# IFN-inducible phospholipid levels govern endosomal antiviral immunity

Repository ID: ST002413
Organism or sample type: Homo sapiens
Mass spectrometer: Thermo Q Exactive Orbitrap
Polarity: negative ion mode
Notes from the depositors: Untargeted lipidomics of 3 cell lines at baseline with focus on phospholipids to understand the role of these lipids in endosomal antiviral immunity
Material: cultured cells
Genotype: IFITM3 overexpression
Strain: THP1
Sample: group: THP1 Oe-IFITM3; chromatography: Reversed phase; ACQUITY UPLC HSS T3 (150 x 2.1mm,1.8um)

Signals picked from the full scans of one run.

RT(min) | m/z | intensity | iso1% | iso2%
13.79 | 753.5434 | 3.8e4 | - | -
13.79 | 771.5740 | 3.5e4 | - | -
13.79 | 379.2697 | 2.5e4 | - | -
13.79 | 760.6232 | 2.0e4 | - | -
13.79 | 238.9488 | 1.6e4 | - | -
13.81 | 856.5554 | 3.4e4 | 65 | -
13.81 | 809.5106 | 3.4e4 | - | -
13.81 | 1458.0962 | 2.9e4 | 70 | -
13.81 | 919.5564 | 2.5e4 | - | -
13.81 | 930.5920 | 2.2e4 | - | -
13.83 | 904.5756 | 4.3e4 | - | -
13.83 | 859.5218 | 3.4e4 | - | -
13.83 | 906.6258 | 2.7e4 | - | -
13.83 | 1484.1125 | 2.6e4 | - | -
13.83 | 932.5626 | 2.3e4 | - | -
13.83 | 311.2967 | 1.9e4 | - | -
13.85 | 797.5533 | 4.7e4 | - | -
13.85 | 870.5870 | 3.8e4 | - | -
13.85 | 695.5494 | 3.2e4 | - | -
13.85 | 878.6681 | 3.0e4 | - | -
13.85 | 837.5450 | 2.8e4 | - | -
13.85 | 1098.7800 | 2.7e4 | - | -
13.85 | 171.0197 | 2.0e4 | - | -
13.85 | 746.5637 | 1.8e4 | - | -
13.85 | 271.2289 | 1.7e4 | - | -
13.85 | 833.6522 | 1.6e4 | - | -
13.85 | 393.2962 | 1.4e4 | - | -
13.88 | 323.1549 | 8.7e4 | - | -
13.88 | 926.6145 | 7.0e4 | 54 | -
13.88 | 481.4278 | 6.6e4 | - | -
13.88 | 902.5597 | 5.4e4 | - | -
13.88 | 842.5319 | 4.9e4 | 46 | -
13.88 | 906.5474 | 4.7e4 | 50 | -
13.88 | 787.5294 | 4.2e4 | - | -
13.88 | 981.5408 | 3.7e4 | 91 | -
13.88 | 955.5728 | 3.5e4 | - | -
13.88 | 876.5524 | 2.8e4 | 69 | -
13.88 | 702.5458 | 2.3e4 | - | -
13.88 | 1085.7687 | 2.3e4 | - | -
13.88 | 995.5573 | 2.2e4 | - | -
13.88 | 743.3935 | 2.2e4 | - | -
13.88 | 905.5388 | 2.1e4 | - | -
13.88 | 873.6035 | 1.8e4 | - | -
13.88 | 968.5244 | 1.7e4 | - | -
13.88 | 211.0631 | 1.4e4 | - | -
13.88 | 966.5250 | 1.4e4 | - | -
13.90 | 792.5190 | 4.8e4 | - | -
13.90 | 1485.1160 | 3.3e4 | 61 | -
13.90 | 370.1617 | 3.1e4 | - | -
13.90 | 914.5573 | 2.7e4 | - | -
13.90 | 980.5406 | 2.6e4 | - | -
13.90 | 561.2248 | 2.4e4 | - | -
13.90 | 996.5588 | 2.4e4 | - | -
13.90 | 1014.8141 | 2.0e4 | - | -
13.90 | 405.3053 | 1.6e4 | - | -
13.92 | 903.5712 | 8.2e4 | - | -
13.92 | 821.6043 | 7.6e4 | - | -
13.92 | 888.5440 | 5.4e4 | - | -
13.92 | 915.5707 | 5.0e4 | 69 | -
13.92 | 804.5011 | 4.2e4 | - | -
13.92 | 419.3215 | 4.0e4 | - | -
13.92 | 1070.7497 | 3.9e4 | 55 | -
13.92 | 473.2842 | 3.5e4 | - | -
13.92 | 940.5551 | 2.7e4 | - | -
13.92 | 863.5379 | 2.4e4 | - | -
13.92 | 1056.7339 | 2.0e4 | - | -
13.92 | 1042.8452 | 1.9e4 | - | -
13.92 | 1096.7656 | 1.9e4 | - | -
13.92 | 697.3875 | 1.7e4 | - | -
13.92 | 1110.7813 | 1.5e4 | - | -
13.95 | 209.0673 | 7.7e4 | - | -
13.95 | 737.5590 | 6.4e4 | - | -
13.95 | 954.5710 | 5.7e4 | - | -
13.95 | 847.6219 | 4.5e4 | - | -
13.95 | 804.6579 | 4.4e4 | - | -
13.95 | 876.5092 | 3.5e4 | 68 | -
13.95 | 1084.7629 | 3.3e4 | - | -
13.95 | 846.5520 | 2.9e4 | - | -
13.95 | 1007.5571 | 2.3e4 | - | -
13.95 | 967.5258 | 2.1e4 | - | -
13.95 | 379.2808 | 1.7e4 | - | -
13.95 | 233.1551 | 1.6e4 | - | -
13.97 | 793.5848 | 7.7e4 | - | -
13.97 | 901.6012 | 6.8e4 | - | -
13.97 | 779.5228 | 5.4e4 | - | -
13.97 | 860.5689 | 3.8e4 | - | -
13.97 | 968.5851 | 3.7e4 | - | -
13.97 | 918.5560 | 3.0e4 | - | -
13.97 | 830.6770 | 2.4e4 | - | -
13.97 | 1006.5576 | 2.2e4 | - | -
13.97 | 907.6300 | 1.7e4 | - | -
13.97 | 270.2529 | 1.6e4 | - | -
13.99 | 789.6174 | 5.9e4 | - | -
13.99 | 1476.1053 | 4.4e4 | 81 | 44
13.99 | 914.6053 | 4.4e4 | - | -
13.99 | 799.5344 | 4.3e4 | - | -
13.99 | 856.5693 | 3.1e4 | - | -
13.99 | 891.5611 | 2.2e4 | - | -
13.99 | 864.5381 | 2.1e4 | - | -
13.99 | 225.1863 | 2.0e4 | - | -
